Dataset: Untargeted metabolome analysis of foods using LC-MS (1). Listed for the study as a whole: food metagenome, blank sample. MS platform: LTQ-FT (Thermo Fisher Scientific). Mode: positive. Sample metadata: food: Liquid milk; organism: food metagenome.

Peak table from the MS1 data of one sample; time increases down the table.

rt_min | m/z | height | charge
59.28 | 959.675 | 5.9e3 | -
59.28 | 479.848 | 4.5e3 | -
59.28 | 279.159 | 4.0e3 | -
59.32 | 847.069 | 3.9e3 | -
59.32 | 518.836 | 2.8e3 | -
59.35 | 964.823 | 9.2e3 | -
59.35 | 350.219 | 2.9e3 | -
59.40 | 406.245 | 2.7e3 | -
59.47 | 843.090 | 1.0e4 | -
59.47 | 846.072 | 5.2e3 | -
59.47 | 404.247 | 4.7e3 | -
59.52 | 440.268 | 7.7e3 | -
59.52 | 962.248 | 7.4e3 | -
59.52 | 408.276 | 6.5e3 | -
59.52 | 560.318 | 5.3e3 | -
59.52 | 410.239 | 3.1e3 | -
59.52 | 229.144 | 3.1e3 | -
59.56 | 418.262 | 7.8e3 | -
59.56 | 376.285 | 3.1e3 | -
59.61 | 748.640 | 7.3e3 | -
59.61 | 562.070 | 7.3e3 | -
59.61 | 1127.631 | 6.0e3 | -
59.61 | 675.746 | 4.3e3 | -
59.65 | 613.820 | 1.1e4 | -
59.65 | 1124.102 | 7.6e3 | -
59.65 | 502.221 | 4.7e3 | -
59.65 | 419.314 | 2.9e3 | -
59.65 | 472.254 | 2.8e3 | -
59.74 | 614.737 | 8.2e3 | -
59.74 | 454.248 | 3.2e3 | -
59.78 | 224.186 | 4.1e3 | -
59.78 | 360.148 | 3.4e3 | -
59.83 | 964.821 | 1.1e4 | -
59.83 | 967.427 | 8.6e3 | -
59.86 | 290.196 | 3.1e3 | -
59.91 | 846.063 | 5.1e3 | -
59.91 | 348.200 | 2.9e3 | -
59.91 | 365.104 | 2.8e3 | -
59.96 | 610.564 | 5.3e3 | -
60.01 | 843.095 | 7.9e3 | -
60.01 | 320.207 | 4.2e3 | -
60.01 | 410.236 | 3.7e3 | -
60.01 | 374.218 | 3.0e3 | -
60.05 | 304.211 | 2.8e3 | -
60.09 | 369.208 | 4.4e3 | -
60.09 | 673.212 | 3.9e3 | -
60.09 | 966.099 | 3.3e3 | -
60.09 | 374.256 | 3.2e3 | -
60.14 | 962.246 | 7.5e3 | -
60.18 | 561.192 | 6.0e3 | -
60.21 | 612.645 | 7.2e3 | -
60.25 | 516.970 | 6.1e3 | -
60.25 | 343.211 | 3.9e3 | -
60.25 | 336.239 | 3.6e3 | -
60.29 | 458.278 | 5.9e3 | -
60.29 | 707.228 | 4.7e3 | -
60.29 | 199.987 | 3.6e3 | -
60.29 | 394.244 | 3.4e3 | -
60.32 | 560.320 | 5.5e3 | -
60.32 | 327.216 | 3.8e3 | -
60.40 | 383.199 | 3.3e3 | -
60.47 | 946.535 | 6.8e3 | 3
60.47 | 306.191 | 5.3e3 | -
60.50 | 518.837 | 4.2e3 | -
60.50 | 472.258 | 3.1e3 | -
60.55 | 947.188 | 6.0e3 | -
60.55 | 318.227 | 4.1e3 | -
60.60 | 334.226 | 2.9e3 | -
60.64 | 408.280 | 4.5e3 | -
60.64 | 845.535 | 4.4e3 | -
60.67 | 730.846 | 1.7e4 | -
60.67 | 1460.689 | 6.1e3 | -
60.67 | 379.252 | 3.2e3 | -
60.81 | 750.202 | 8.5e3 | -
60.81 | 392.228 | 6.3e3 | -
60.81 | 1120.619 | 6.3e3 | -
60.81 | 846.060 | 4.3e3 | -
60.81 | 518.832 | 3.2e3 | -
60.86 | 613.828 | 1.0e4 | -
60.86 | 562.070 | 6.7e3 | -
60.86 | 290.196 | 3.2e3 | -
60.86 | 613.685 | 3.1e3 | -
60.90 | 327.272 | 4.3e3 | -
60.96 | 1127.624 | 5.9e3 | -
60.96 | 271.154 | 3.0e3 | -
61.01 | 483.341 | 7.7e3 | -
61.01 | 376.287 | 3.3e3 | -
61.01 | 385.195 | 2.7e3 | -
61.05 | 517.716 | 7.3e3 | -
61.05 | 747.085 | 6.4e3 | -
61.05 | 357.191 | 2.9e3 | -
61.09 | 215.146 | 4.3e3 | -
61.09 | 371.221 | 2.8e3 | -
61.09 | 404.245 | 2.8e3 | -
61.09 | 422.297 | 2.7e3 | -
61.13 | 843.092 | 9.2e3 | -
61.13 | 561.192 | 5.6e3 | -
61.16 | 967.407 | 6.4e3 | -
61.16 | 1120.601 | 6.0e3 | -
61.20 | 992.716 | 4.5e3 | -
